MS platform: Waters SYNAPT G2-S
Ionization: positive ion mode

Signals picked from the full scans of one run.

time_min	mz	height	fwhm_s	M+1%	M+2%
16.68	931.778	2.1e4	10	-	-
16.71	862.786	3.1e6	12	58	-
16.71	867.741	2.7e5	10	54	-
16.71	883.715	1.7e5	10	59	-
16.71	926.819	9.8e4	14	64	-
16.71	589.519	3.5e4	12	42	-
16.71	773.738	2.0e4	10	62	-
16.71	982.861	1.6e4	8	-	-
16.75	888.801	7.6e5	12	60	-
16.75	893.756	8.1e4	15	60	-
16.75	774.879	4.9e4	8	-	-
16.75	909.729	4.7e4	12	63	-
16.75	617.623	2.5e4	10	-	-
16.75	535.508	1.7e4	15	-	-
16.75	952.834	1.7e4	10	-	-
16.78	829.726	3.4e5	11	53	15
16.78	845.700	2.2e5	11	56	23
16.78	1024.749	4.1e4	115	-	-
16.82	850.786	6.5e6	11	58	-
16.82	824.771	5.4e6	11	56	16
16.82	551.503	6.3e5	11	36	7
16.82	855.740	5.3e5	11	57	-
16.82	577.519	4.1e5	11	38	-
16.82	871.715	3.3e5	11	65	-
16.82	603.535	2.7e5	9	41	-
16.82	914.818	1.2e5	13	72	-
16.82	959.821	1.2e5	9	71	49
16.82	919.835	6.6e4	9	55	-
16.82	885.789	3.5e4	7	-	-
16.82	1061.893	3.0e4	17	71	37
16.82	906.888	3.0e4	9	-	-
16.82	591.607	2.9e4	11	51	-
16.82	1056.935	2.6e4	17	76	66
16.82	874.723	2.4e4	11	-	-
16.82	919.770	2.2e4	13	49	-
16.82	877.729	1.6e4	15	-	-
16.82	922.846	1.6e4	13	-	-
16.85	876.802	4.6e6	11	59	-
16.85	902.817	4.2e6	11	62	20
16.85	907.772	3.9e5	11	56	20
16.85	881.757	3.7e5	11	77	-
16.85	897.730	2.7e5	9	54	-
16.85	923.746	2.2e5	11	70	38
16.85	954.865	2.0e5	9	63	18
16.85	940.831	2.9e4	15	86	-
16.85	908.837	2.4e4	15	-	-
16.85	888.872	1.6e4	15	-	-
16.90	876.753	4.4e4	21	-	-
16.90	787.753	2.3e4	11	59	-
16.90	804.780	1.5e4	11	-	-
16.93	838.786	2.9e6	9	56	16
16.93	843.741	2.7e5	9	57	18
16.93	928.833	2.3e5	13	63	-
16.93	565.519	2.1e5	11	38	7
16.93	859.716	1.6e5	11	58	24
16.93	933.789	2.7e4	13	67	-
16.93	1046.931	1.7e4	17	77	-
16.97	864.802	3.2e6	11	57	-
16.97	869.757	2.9e5	11	60	-
16.97	885.731	1.9e5	13	55	-
16.97	369.352	1.1e5	12	31	-
16.97	591.535	8.5e4	13	41	-
16.97	954.851	5.6e4	8	69	-
16.97	1025.751	3.4e4	117	64	-
16.97	890.772	2.6e4	13	65	-
16.97	1072.947	2.3e4	14	76	-
16.97	605.623	2.2e4	10	48	-
16.97	900.875	1.8e4	11	71	-
17.00	890.817	1.3e6	10	60	-
17.00	916.833	3.0e5	10	62	-
17.00	895.773	1.4e5	10	62	-
17.00	911.746	8.4e4	10	61	-
17.00	589.556	3.7e4	10	-	-
17.00	537.524	2.8e4	12	49	-
17.00	937.761	2.4e4	10	66	-
17.00	801.769	2.3e4	10	61	-
17.00	860.810	2.0e4	8	81	-
17.00	775.753	1.6e4	10	-	-
17.03	563.540	9.6e4	8	43	-
17.03	942.848	6.3e4	10	65	-
17.03	921.788	3.7e4	10	67	-
17.03	834.795	2.5e4	10	-	-
17.03	1060.947	2.1e4	14	72	-
17.07	914.889	2.2e4	8	62	-
17.07	950.874	1.5e4	27	-	-
17.10	878.817	3.8e6	8	59	18
17.10	852.801	3.2e6	10	57	16
17.10	904.833	2.2e6	10	61	-
17.10	883.772	3.3e5	10	60	-
17.10	857.757	2.7e5	10	56	17
17.10	579.535	2.5e5	8	37	8
17.10	899.747	2.1e5	10	57	-
17.10	873.731	1.7e5	10	57	25
17.10	605.550	1.5e5	10	41	-
17.10	925.762	1.2e5	10	60	-
17.10	551.539	2.5e4	25	44	-
17.10	631.566	2.3e4	12	48	-
17.10	1086.963	2.2e4	15	69	-
17.14	930.848	5.0e5	11	62	-
17.14	909.788	2.0e5	10	62	-
17.14	935.804	5.7e4	11	61	-
17.14	904.787	4.1e4	8	-	-
17.14	951.777	3.5e4	17	62	-
17.14	815.784	2.4e4	8	68	-
17.14	789.769	2.1e4	10	61	-
17.14	619.638	1.9e4	10	-	-
17.14	1062.964	1.6e4	21	73	-
17.17	956.864	1.4e5	11	68	-
17.17	577.555	2.7e4	25	43	-
17.17	962.828	2.5e4	40	-	-
17.17	1074.964	2.4e4	13	78	-
17.21	866.817	1.2e6	9	57	17
17.21	871.772	1.3e5	9	72	-
17.21	887.746	8.4e4	9	62	-
17.21	593.550	4.9e4	13	41	-
17.21	1100.977	3.1e4	15	72	-
17.25	892.833	1.4e6	11	60	-
17.25	897.788	1.5e5	11	69	-
17.25	913.762	9.6e4	11	61	-
17.25	836.810	2.5e4	9	-	-
17.25	619.566	2.2e4	25	-	-
17.25	803.784	1.6e4	11	-	-
17.29	918.848	6.4e5	11	63	-
17.29	944.864	1.7e5	13	66	-
17.29	591.571	9.3e4	11	42	-
17.29	565.555	9.3e4	11	42	-
17.29	923.804	8.0e4	11	66	-
17.29	939.778	5.0e4	11	66	-
17.29	862.824	4.2e4	9	57	-
17.29	970.880	3.7e4	13	68	-
17.29	841.763	3.1e4	9	-	-
17.29	867.776	3.1e4	11	-	-
17.29	617.586	2.7e4	9	-	-
17.29	888.839	2.6e4	9	-	-
17.29	949.819	2.4e4	11	63	-
17.29	1088.978	2.3e4	17	73	-
17.29	965.792	1.7e4	9	-	-
17.32	942.920	2.2e4	8	-	-
17.32	647.597	2.2e4	26	-	-
17.32	1114.994	1.8e4	13	74	-
17.32	1076.979	1.6e4	19	72	-
17.32	978.907	1.6e4	13	-	-
17.35	880.833	1.9e6	8	59	18
17.35	885.788	1.9e5	8	61	20
17.35	901.763	1.2e5	8	60	29
17.35	607.566	8.0e4	10	43	-
17.35	1090.995	1.6e4	22	58	-
17.39	906.849	1.9e6	8	61	-
17.39	958.880	3.9e5	10	67	-
17.39	911.804	2.1e5	10	61	-
17.39	927.778	1.3e5	10	64	-
17.39	963.835	5.3e4	12	67	-
17.39	579.570	3.6e4	12	36	-
17.39	633.582	3.5e4	12	47	-
17.39	979.809	2.9e4	12	70	-
17.39	1010.908	2.5e4	14	73	-
17.39	1102.993	2.1e4	16	71	-
17.39	817.800	1.7e4	8	73	-
17.39	843.816	1.6e4	8	82	-
17.42	932.864	1.1e6	10	64	-
17.42	937.820	1.2e5	10	62	-
17.42	984.895	8.1e4	12	76	-
17.42	953.794	8.0e4	12	63	-
17.42	635.597	5.9e4	23	43	-
17.42	605.587	2.1e4	12	38	-
17.42	1129.009	1.8e4	15	77	-
17.46	894.849	9.8e5	11	61	18
17.46	899.802	1.2e5	11	-	-
17.46	915.778	7.0e4	11	62	-
17.46	661.613	6.3e4	23	-	-
17.49	920.864	1.7e6	9	63	-
17.49	925.820	1.9e5	9	65	-
17.49	941.794	1.2e5	11	63	-
17.49	621.581	3.2e4	24	41	-
17.49	895.805	2.4e4	9	-	-
17.49	1024.925	1.8e4	15	72	-
17.53	946.880	9.6e5	9	65	-
17.53	972.895	1.6e5	13	70	-
17.53	951.835	1.1e5	9	65	-
17.53	593.586	7.2e4	9	44	-
17.53	967.810	7.0e4	9	64	-
17.53	649.613	6.3e4	23	-	-
17.53	675.629	4.3e4	23	54	-
17.53	619.602	3.8e4	11	48	-
17.53	998.911	3.3e4	15	75	-
17.53	890.857	2.4e4	9	-	-
17.53	977.851	2.4e4	11	63	-
17.61	908.864	2.2e6	9	62	19
17.61	913.819	2.1e5	9	63	21
17.61	929.794	1.4e5	9	60	28
17.61	607.566	7.3e4	9	41	-
17.64	934.880	2.8e6	8	64	-
17.64	960.896	1.3e6	10	66	-
17.64	986.911	2.9e5	12	67	-
17.64	939.835	2.7e5	8	62	-
17.64	955.810	1.6e5	8	65	-
17.64	965.851	1.4e5	10	65	-
17.64	981.825	8.3e4	10	67	-
17.64	1012.927	5.7e4	15	77	-
17.64	1038.943	4.1e4	11	74	-
17.64	991.867	3.7e4	15	65	-
17.64	662.617	2.9e4	23	-	-
17.64	1064.960	2.8e4	10	-	-
17.64	1007.840	2.4e4	12	69	-
17.64	607.602	1.7e4	10	-	-
17.67	689.644	6.2e4	23	51	-
17.71	922.880	1.5e6	8	62	19
17.71	927.835	1.6e5	8	65	21
17.71	943.809	9.2e4	8	64	29
17.71	650.616	2.9e4	23	-	-
17.74	948.896	2.3e6	8	65	-
17.74	974.911	8.6e5	10	68	-
17.74	953.851	2.3e5	8	67	-
17.74	969.825	1.4e5	8	63	29
17.74	979.867	8.8e4	10	70	-
17.74	1026.943	4.1e4	14	71	-
17.74	1052.959	2.9e4	10	77	-
17.74	1078.978	1.6e4	10	-	-
17.78	1000.927	1.4e5	12	74	-
17.78	995.841	5.5e4	10	66	-
17.78	621.617	2.5e4	8	-	-
17.78	1019.010	2.0e4	11	74	-
17.78	1005.882	1.9e4	12	66	-
17.85	962.912	2.3e6	9	67	-
17.85	936.896	2.2e6	11	64	20
17.85	967.867	2.2e5	9	64	-
17.85	1014.943	2.0e5	11	70	-
17.85	941.851	2.0e5	11	64	21
17.85	663.628	1.4e5	21	47	12
17.85	983.841	1.3e5	9	67	-
17.85	957.825	1.2e5	11	70	30
17.85	1040.959	1.0e5	11	70	-
17.85	1066.975	7.3e4	9	73	-
17.85	1092.990	3.4e4	9	88	-
17.85	1019.899	2.6e4	11	73	-
17.85	862.858	2.2e4	11	-	-
17.88	988.927	9.3e5	11	68	-
17.88	993.882	9.4e4	11	68	-
17.88	1009.856	5.7e4	11	72	-
17.88	1035.871	1.9e4	15	66	-
17.93	950.911	1.7e6	9	64	20
17.93	955.866	1.6e5	11	67	23
17.93	971.841	1.0e5	9	61	-
17.93	677.644	9.2e4	21	46	13
17.93	1054.974	6.4e4	11	71	-
17.93	1080.990	3.6e4	15	77	-
17.96	976.927	1.5e6	9	68	-
17.96	1002.943	5.3e5	9	68	-
17.96	981.882	1.5e5	9	67	-
17.96	1028.958	1.2e5	13	72	-
17.96	997.856	9.2e4	9	68	-
17.96	1007.898	5.3e4	11	73	-
17.96	705.675	4.1e4	22	-	-
17.96	1023.871	3.4e4	11	69	-
17.96	703.660	3.3e4	23	51	-
17.96	1076.916	1.8e4	83	-	-
17.96	731.691	1.5e4	19	60	-
17.99	1047.039	1.5e4	8	-	-
18.03	1068.990	1.3e5	10	77	-
18.03	1095.005	7.4e4	10	79	-
18.03	1073.946	2.2e4	8	-	-
18.06	964.927	1.4e6	10	65	21
18.06	990.942	1.2e6	8	68	-
18.06	1016.958	6.1e5	8	70	-
18.06	1042.974	2.2e5	10	73	-
18.06	969.882	1.4e5	10	68	24
18.06	995.898	1.2e5	8	72	-
18.06	691.660	9.5e4	21	49	12
18.06	985.856	8.8e4	10	66	32
18.06	1011.872	8.0e4	8	64	-
18.06	1021.913	7.2e4	10	66	-
18.06	1037.887	4.1e4	10	75	-
18.06	717.675	3.6e4	21	51	-
18.06	890.890	3.4e4	8	66	-
18.06	1047.930	2.8e4	12	79	-
18.06	1121.022	2.5e4	8	81	-
18.06	1063.902	2.0e4	8	67	-
18.10	970.953	1.7e4	8	-	-
18.13	978.943	7.6e5	8	67	23
18.13	1056.990	1.2e5	11	76	-
18.13	983.898	7.9e4	11	73	-
18.13	1083.005	6.9e4	8	76	-
18.13	999.872	5.0e4	8	73	-
18.13	1109.022	2.8e4	14	83	-
18.13	706.678	2.1e4	19	-	-
18.13	1061.946	1.7e4	8	73	-
18.17	1004.958	6.1e5	11	69	-
18.17	1030.974	3.0e5	11	72	-
18.17	1009.913	6.6e4	11	75	-
18.17	1025.888	4.2e4	11	73	-
18.17	1035.929	3.7e4	11	79	-
18.17	1077.917	1.6e4	26	66	-
18.20	1074.914	3.2e4	77	89	-
18.20	958.951	1.6e4	11	75	-
18.25	992.958	4.7e5	11	68	23
18.25	1044.990	4.2e5	9	74	-
18.25	1071.006	2.1e5	9	74	-
18.25	1097.021	1.0e5	9	77	-
18.25	997.913	5.3e4	11	74	-
18.25	1049.945	5.1e4	11	71	-
18.25	1123.037	4.3e4	9	80	-
18.25	1039.903	3.9e4	11	71	-
18.25	1013.887	3.5e4	9	70	-
18.25	1066.922	2.4e4	9	-	-
18.25	1091.934	2.0e4	9	-	-
18.25	745.707	1.9e4	21	52	-
18.28	1018.974	4.9e5	11	70	-
18.28	1023.929	5.9e4	11	70	-
18.28	719.690	3.5e4	21	54	-
18.28	982.958	1.8e4	17	-	-
18.31	1085.021	8.1e4	10	79	-
18.31	1111.037	3.5e4	8	75	-
18.31	972.968	1.9e4	8	-	-
18.35	1032.989	2.9e5	10	71	-
18.35	1006.974	2.7e5	8	68	26
18.35	1059.005	1.9e5	10	74	-
18.35	1037.945	3.6e4	10	71	-
18.35	1011.928	3.1e4	10	79	-
18.35	1063.961	2.6e4	15	-	-
18.35	1053.919	2.3e4	13	78	-
18.35	1027.899	2.0e4	19	-	-
18.35	986.982	1.8e4	12	-	-
18.38	932.936	1.6e4	8	-	-
18.42	1073.021	2.3e5	10	77	-
18.42	1099.036	1.1e5	8	79	-
18.42	1125.052	4.8e4	8	83	-
18.42	1051.960	4.0e4	10	74	-
18.42	1077.976	3.3e4	10	-	-
18.42	1093.950	2.1e4	12	-	-
18.42	773.737	1.8e4	19	-	-
18.42	1103.990	1.7e4	8	-	-
18.45	1047.005	3.0e5	10	73	-
18.45	1020.989	2.2e5	8	69	25
18.45	1025.942	2.5e4	21	85	-
18.45	1067.933	2.4e4	10	-	-
18.45	1009.985	1.9e4	12	-	-
18.45	1041.914	1.9e4	17	-	-
18.49	1113.052	3.3e4	11	80	-
18.49	984.974	2.0e4	8	44	-
18.49	1000.999	1.6e4	8	-	-
18.52	1061.021	1.9e5	9	76	-
18.52	1035.005	1.4e5	9	74	28
18.52	1087.036	8.7e4	11	79	-
18.52	1065.976	2.5e4	15	82	-
18.52	919.842	2.2e4	13	-	-
18.52	1039.958	2.0e4	11	71	-
18.52	1081.949	1.7e4	12	-	-
18.60	1075.036	1.6e5	11	76	-
18.60	1101.052	9.4e4	9	77	-
18.60	1127.067	3.5e4	9	81	-
18.60	1079.990	2.1e4	13	81	-
18.63	1049.020	1.2e5	11	73	29
18.63	1053.975	1.8e4	11	84	-
18.67	1089.052	9.2e4	10	79	-
18.67	1115.067	3.8e4	8	82	-
18.70	1063.036	1.1e5	10	78	32
18.74	1155.097	1.9e4	12	-	-
18.77	1077.051	7.1e4	12	76	30
18.77	1103.068	6.9e4	8	79	-
18.77	1129.083	3.7e4	10	87	-
18.84	1091.066	6.3e4	9	73	32
18.84	1117.083	4.4e4	9	83	-
18.84	339.345	3.2e4	134	24	-
18.84	1143.097	2.0e4	17	-	-
18.92	195.036	4.1e4	154	-	-
18.92	105.034	3.3e4	534	-	-
18.92	1131.099	3.1e4	11	88	-
18.92	1105.079	3.1e4	19	75	-
18.92	1157.114	2.7e4	9	75	-
18.92	116.968	1.8e4	302	-	-
18.99	149.060	6.6e4	600	-	-
18.99	701.494	4.0e4	349	43	-
18.99	1145.114	2.3e4	8	83	-
18.99	1119.097	2.3e4	10	70	-
18.99	1171.129	1.6e4	13	-	-
19.06	1159.130	1.9e4	12	76	-
19.06	1185.146	1.5e4	8	-	-
19.09	338.342	1.4e5	134	-	-
19.13	209.201	1.9e4	362	-	-
19.16	228.105	2.4e4	166	-	-
19.19	360.363	2.4e4	368	-	-
19.23	332.331	4.5e4	370	-	-
19.27	413.266	6.5e4	79	26	-
19.27	441.298	4.6e4	77	28	-
19.27	841.668	1.9e4	64	57	-
19.27	815.652	1.7e4	81	63	-
19.31	457.271	1.9e4	43	35	-
19.34	429.240	2.5e4	23	26	-
